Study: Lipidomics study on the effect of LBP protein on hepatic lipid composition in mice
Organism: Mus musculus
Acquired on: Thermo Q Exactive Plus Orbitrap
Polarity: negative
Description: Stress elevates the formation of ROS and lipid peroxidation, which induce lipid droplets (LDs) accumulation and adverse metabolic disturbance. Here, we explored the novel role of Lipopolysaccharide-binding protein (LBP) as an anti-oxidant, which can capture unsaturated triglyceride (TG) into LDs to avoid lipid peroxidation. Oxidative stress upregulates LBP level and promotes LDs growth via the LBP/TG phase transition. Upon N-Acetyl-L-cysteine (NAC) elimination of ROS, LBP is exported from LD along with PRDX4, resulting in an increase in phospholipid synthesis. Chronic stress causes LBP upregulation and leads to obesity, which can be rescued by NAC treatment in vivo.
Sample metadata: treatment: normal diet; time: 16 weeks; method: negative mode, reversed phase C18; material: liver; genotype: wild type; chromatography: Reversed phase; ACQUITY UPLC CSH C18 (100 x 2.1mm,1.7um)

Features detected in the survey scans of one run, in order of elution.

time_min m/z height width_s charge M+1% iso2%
9.04 231.9297 1.1e6 11 - - -
9.04 1667.1009 8.9e5 7 1 84 45
9.04 301.5381 6.2e5 4 - - -
9.04 1608.1073 4.5e5 7 1 95 81
9.04 206.8898 3.3e5 7 - - -
9.04 206.6447 2.9e5 7 - - -
9.06 911.5606 9.2e5 7 1 45 -
9.06 816.5251 4.2e5 8 1 76 30
9.09 962.5295 6.0e5 8 1 48 -
9.09 953.2286 3.2e5 6 - - -
9.11 788.5189 1.6e7 7 1 52 14
9.11 951.2293 5.0e5 6 - - -
9.14 852.5709 1.2e7 7 1 50 14
9.14 856.5062 2.3e6 7 1 55 18
9.14 920.5583 2.0e6 7 1 59 20
9.14 924.4932 7.7e5 6 - - -
9.14 988.5449 7.1e5 6 1 44 -
9.14 256.9531 4.6e5 8 - - -
9.14 842.5424 3.2e5 7 - - -
9.16 747.5138 7.4e6 7 1 46 12
9.16 815.5011 6.3e5 6 - - -
9.18 861.5446 1.0e7 7 1 48 14
9.18 929.5333 5.9e5 5 - - -
9.20 810.5240 8.5e6 9 1 49 13
9.22 802.5555 1.3e8 7 1 49 14
9.22 1560.1114 3.0e6 5 1 84 50
9.22 200.6388 1.4e6 7 2 14 -
9.22 792.5265 9.1e5 9 1 56 60
9.22 200.8895 6.9e5 7 - - -
9.22 200.6448 6.8e5 7 2 22 -
9.22 742.5334 6.6e5 7 1 40 -
9.22 1628.0959 5.5e5 7 1 92 53
9.22 293.1738 4.6e5 38 - - -
9.22 854.5173 3.3e5 9 1 44 -
9.22 200.8955 3.1e5 7 - - -
9.25 870.5424 6.3e6 9 1 51 16
9.25 932.5137 5.8e5 9 1 53 -
9.25 301.5418 4.8e5 9 - - -
9.25 948.4865 3.3e5 9 1 63 -
9.27 938.5304 1.4e6 12 1 41 17
9.27 860.5140 3.3e5 12 - - -
9.27 878.5850 3.0e5 8 1 55 48
9.29 864.5707 7.4e5 6 1 47 -
9.29 1006.5182 4.4e5 7 1 49 -
9.32 828.5714 1.9e7 7 1 49 14
9.32 896.5582 2.6e6 7 1 55 18
9.32 964.5462 8.9e5 7 1 54 -
9.32 749.5770 6.3e5 6 1 41 -
9.32 744.5590 5.0e5 6 1 52 -
9.32 688.4883 4.5e5 7 1 59 -
9.32 1032.5317 3.2e5 6 - - -
9.34 818.5413 3.4e5 7 1 80 -
9.36 738.5035 3.9e7 6 1 47 11
9.36 806.4909 4.2e6 8 1 52 17
9.36 874.4778 1.4e6 7 1 48 17
9.36 942.4656 5.2e5 7 1 43 -
9.36 868.4607 4.2e5 6 1 43 -
9.36 796.4623 3.1e5 7 1 45 46
9.36 884.4307 2.7e5 6 - - -
9.39 786.5243 9.2e5 10 1 47 -
9.43 840.5719 4.0e5 7 1 59 -
9.46 764.5186 2.3e7 7 1 47 12
9.46 832.5061 4.1e6 7 1 51 -
9.46 900.4932 1.6e6 7 1 43 12
9.46 911.5609 6.4e5 7 1 55 -
9.46 968.4809 6.2e5 7 1 53 18
9.46 894.4760 4.5e5 7 1 40 -
9.46 822.4762 3.4e5 7 1 58 39
9.46 962.4644 3.0e5 7 1 45 -
9.48 887.5602 1.4e7 7 1 54 16
9.48 852.5708 2.8e6 8 1 52 -
9.48 955.5483 1.5e6 7 1 45 14
9.48 773.5290 7.7e5 7 1 61 13
9.48 1023.5351 4.3e5 7 1 60 -
9.50 920.5582 4.5e5 10 1 53 -
9.52 828.5715 1.6e7 7 1 52 13
9.52 896.5583 2.6e6 7 1 51 19
9.52 964.5460 9.0e5 7 1 49 15
9.52 1032.5333 3.5e5 7 1 47 -
9.55 818.5429 4.0e5 7 - - -
9.57 714.5038 2.3e7 7 1 43 11
9.57 782.4910 3.5e6 7 1 45 12
9.57 746.5094 2.0e6 7 1 53 15
9.57 790.5587 1.4e6 7 1 50 12
9.57 850.4780 1.2e6 7 1 49 13
9.57 918.4648 4.5e5 8 1 50 16
9.57 844.4612 3.1e5 6 1 54 -
9.57 814.4977 3.0e5 7 1 42 -
9.57 772.4615 2.7e5 6 1 53 42
9.59 899.5609 1.4e6 7 1 50 19
9.62 854.5869 2.0e6 8 1 50 15
9.62 840.5715 1.5e6 7 1 48 12
9.62 776.5188 7.9e5 6 1 48 15
9.62 1452.8493 4.1e5 7 1 70 34
9.62 922.5738 3.8e5 10 1 54 -
9.64 772.5242 4.4e5 7 - - -
9.64 1426.8340 3.9e5 7 1 72 35
9.64 908.5582 2.8e5 7 1 48 -
9.64 836.5396 2.6e5 10 1 49 -
9.66 740.5195 1.3e7 7 1 46 11
